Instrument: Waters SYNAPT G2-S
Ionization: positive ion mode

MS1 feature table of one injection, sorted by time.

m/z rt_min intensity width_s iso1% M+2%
237.148 4.40 1.4e3 15 - -
151.112 4.40 1.3e3 20 - -
326.081 4.40 1.3e3 12 - -
207.139 4.40 1.3e3 23 - -
185.133 4.40 1.3e3 36 - -
173.097 4.40 1.2e3 23 - -
179.108 4.40 1.2e3 17 - -
115.055 4.40 1.2e3 23 - -
155.086 4.40 1.2e3 20 - -
203.144 4.40 1.1e3 28 - -
171.117 4.40 1.1e3 45 - -
263.128 4.40 1.0e3 43 - -
109.065 4.40 9.9e2 43 - -
232.997 4.40 7.2e2 68 - -
175.112 4.48 2.2e3 17 - -
211.132 4.48 2.0e3 20 - -
469.204 4.48 1.9e3 17 - -
217.123 4.48 1.4e3 41 - -
409.182 4.48 1.3e3 33 - -
285.185 4.48 7.6e2 20 - -
219.102 4.48 7.4e2 28 - -
259.095 4.48 5.0e2 43 - -
116.976 4.48 3.7e2 89 - -
101.940 4.48 2.7e2 96 - -
451.155 4.54 1.3e3 28 - -
221.117 4.54 1.1e3 21 - -
213.149 4.54 5.4e2 33 - -
425.178 4.54 4.8e2 23 - -
173.983 4.54 3.9e2 64 - -
149.024 4.54 3.7e2 49 - -
353.162 4.54 2.6e2 23 - -
488.247 4.62 7.3e2 20 - -
301.072 4.62 4.9e2 16 - -
153.067 4.62 4.4e2 81 - -
291.120 4.68 2.1e3 35 - -
219.138 4.68 1.6e3 16 - -
229.141 4.68 1.3e3 33 - -
191.143 4.68 1.1e3 15 - -
194.118 4.68 1.0e3 40 - -
453.170 4.68 7.5e2 48 - -
269.120 4.68 6.1e2 28 - -
209.154 4.68 3.6e2 15 - -
113.941 4.68 2.7e2 52 - -
236.939 4.76 8.6e2 176 - -
356.243 4.76 6.8e2 15 - -
229.086 4.76 6.0e2 20 - -
323.183 4.76 2.5e2 25 - -
215.142 4.76 2.4e2 25 - -
193.918 4.76 2.2e2 25 - -
113.964 4.81 2.4e3 113 - -
171.150 4.81 1.0e3 112 - -
247.098 4.81 7.1e2 15 - -
102.014 4.81 4.1e2 76 - -
124.956 4.81 3.0e2 56 - -
413.141 4.87 1.4e3 28 - -
167.917 4.87 5.9e2 68 - -
219.102 4.87 4.4e2 16 - -
237.110 4.87 3.4e2 36 - -
184.886 4.87 3.2e2 59 - -
201.888 4.87 2.4e2 61 - -
193.122 4.95 2.0e3 16 - -
457.205 4.95 1.2e3 20 - -
577.097 4.95 1.1e3 23 - -
223.170 4.95 8.3e2 25 - -
167.107 4.95 3.6e2 48 - -
209.927 4.95 3.2e2 56 - -
194.929 4.95 2.7e2 44 - -
187.148 4.95 2.0e2 23 - -
341.033 5.01 2.3e3 23 - -
476.247 5.01 1.7e3 16 - -
245.117 5.01 1.2e3 23 - -
149.097 5.01 1.1e3 16 - -
306.096 5.01 1.1e3 41 - -
219.030 5.01 1.0e3 16 - -
369.096 5.01 9.7e2 23 - -
289.104 5.01 8.3e2 16 - -
196.976 5.01 7.1e2 20 - -
309.084 5.01 4.5e2 33 - -
214.986 5.01 4.5e2 28 - -
179.064 5.01 4.1e2 61 - -
213.110 5.01 3.3e2 40 - -
125.060 5.01 3.0e2 20 - -
136.049 5.01 2.2e2 36 - -
305.158 5.01 2.0e2 28 - -
427.158 5.09 6.4e2 31 - -
129.015 5.09 2.4e2 59 - -
159.957 5.14 1.2e3 129 - -
274.144 5.14 1.2e3 12 - -
209.939 5.14 8.7e2 104 - -
174.127 5.14 3.1e2 51 - -
383.132 5.22 1.8e3 16 - -
293.139 5.22 1.5e3 15 - -
114.972 5.22 5.7e2 104 - -
223.908 5.22 5.2e2 69 - -
180.103 5.28 2.0e3 40 - -
217.160 5.28 1.4e3 12 - -
149.024 5.28 7.7e2 24 - -
130.967 5.28 6.7e2 71 - -
318.227 5.28 6.4e2 31 - -
142.967 5.28 5.8e2 177 - -
237.934 5.28 5.4e2 69 - -
116.951 5.28 5.2e2 68 - -
286.920 5.28 4.0e2 20 - -
193.132 5.28 3.6e2 48 - -
431.125 5.28 3.1e2 15 - -
130.978 5.28 2.3e2 36 - -
218.928 5.34 6.9e2 141 - -
214.918 5.34 5.0e2 64 - -
275.166 5.34 4.9e2 23 - -
192.923 5.34 3.2e2 41 - -
427.196 5.34 2.4e2 36 - -
103.956 5.34 2.2e2 51 - -
393.148 5.42 1.7e3 44 - -
331.209 5.42 9.3e2 23 - -
207.111 5.42 8.0e2 92 - -
287.101 5.42 5.9e2 33 - -
245.894 5.42 4.8e2 96 - -
431.187 5.47 8.4e2 25 - -
158.962 5.47 7.9e2 201 - -
282.221 5.47 4.2e2 33 - -
225.146 5.55 7.6e2 31 - -
208.943 5.61 7.7e2 56 - -
409.183 5.69 2.2e3 20 - -
429.172 5.69 1.4e3 15 - -
151.923 5.69 7.8e2 104 - -
410.150 5.69 7.2e2 28 - -
131.951 5.69 5.0e2 132 - -
171.150 5.75 5.4e2 23 - -
221.117 5.81 2.3e3 20 - -
486.232 5.81 1.9e3 20 - -
223.133 5.81 1.4e3 24 - -
427.157 5.81 1.3e3 54 - -
421.147 5.81 1.1e3 37 - -
149.060 5.81 1.1e3 49 - -
211.132 5.81 9.9e2 37 - -
319.152 5.81 8.7e2 33 - -
467.189 5.89 2.0e3 20 - -
423.163 5.89 1.3e3 28 - -
165.128 5.89 4.7e2 25 - -
389.230 5.95 1.9e3 25 - -
223.095 5.95 1.6e3 52 - -
313.161 5.95 1.4e3 54 - -
236.168 5.95 1.4e3 36 - -
273.166 5.95 8.9e2 20 - -
261.131 5.95 8.7e2 20 - -
414.267 5.95 6.3e2 33 - -
338.269 6.03 2.3e3 24 - -
225.110 6.03 2.0e3 20 - -
339.178 6.03 1.7e3 78 - -
297.220 6.03 1.5e3 42 - -
509.271 6.03 1.5e3 46 - -
320.258 6.03 1.4e3 25 - -
207.138 6.03 5.9e2 37 - -
401.176 6.09 1.4e3 32 - -
203.143 6.09 1.4e3 78 - -
471.156 6.09 9.6e2 24 - -
324.182 6.17 1.8e3 16 - -
239.163 6.17 1.5e3 53 - -
161.096 6.17 1.3e3 49 - -
345.204 6.17 8.9e2 34 - -
360.185 6.17 7.1e2 20 - -
322.200 6.23 2.2e3 20 - -
219.138 6.23 2.0e3 71 - -
303.157 6.23 1.8e3 49 - -
179.106 6.23 1.5e3 49 - -
129.069 6.23 1.3e3 73 - -
159.081 6.23 1.1e3 24 - -
532.312 6.23 1.0e3 32 - -
183.117 6.23 7.6e2 37 - -
115.055 6.29 2.4e3 46 - -
117.070 6.29 2.0e3 49 - -
128.063 6.29 1.8e3 49 - -
527.247 6.29 1.7e3 44 - -
307.153 6.29 1.6e3 58 - -
397.255 6.29 1.6e3 58 - -
325.199 6.29 1.5e3 34 - -
157.102 6.29 1.5e3 83 - -
335.222 6.29 1.5e3 61 - -
121.066 6.29 1.3e3 61 - -
141.070 6.29 1.1e3 83 - -
155.087 6.29 1.1e3 51 - -
471.219 6.29 1.0e3 44 - -
165.071 6.29 9.4e2 71 - -
245.116 6.29 9.3e2 57 - -
123.081 6.29 9.2e2 53 - -
627.231 6.29 8.9e2 37 - -
153.069 6.29 8.1e2 78 - -
213.164 6.37 1.9e3 25 - -
118.066 6.37 1.9e3 71 - -
232.998 6.37 1.8e3 29 - -
171.118 6.37 1.7e3 58 - -
211.148 6.37 9.7e2 29 - -
215.143 6.37 9.0e2 65 - -
243.138 6.37 8.3e2 25 - -
197.132 6.37 8.0e2 24 - -
383.202 6.37 6.5e2 44 - -
393.225 6.43 2.3e3 25 - -
395.240 6.43 2.1e3 49 - -
351.215 6.43 2.0e3 54 - -
289.217 6.43 1.5e3 46 - -
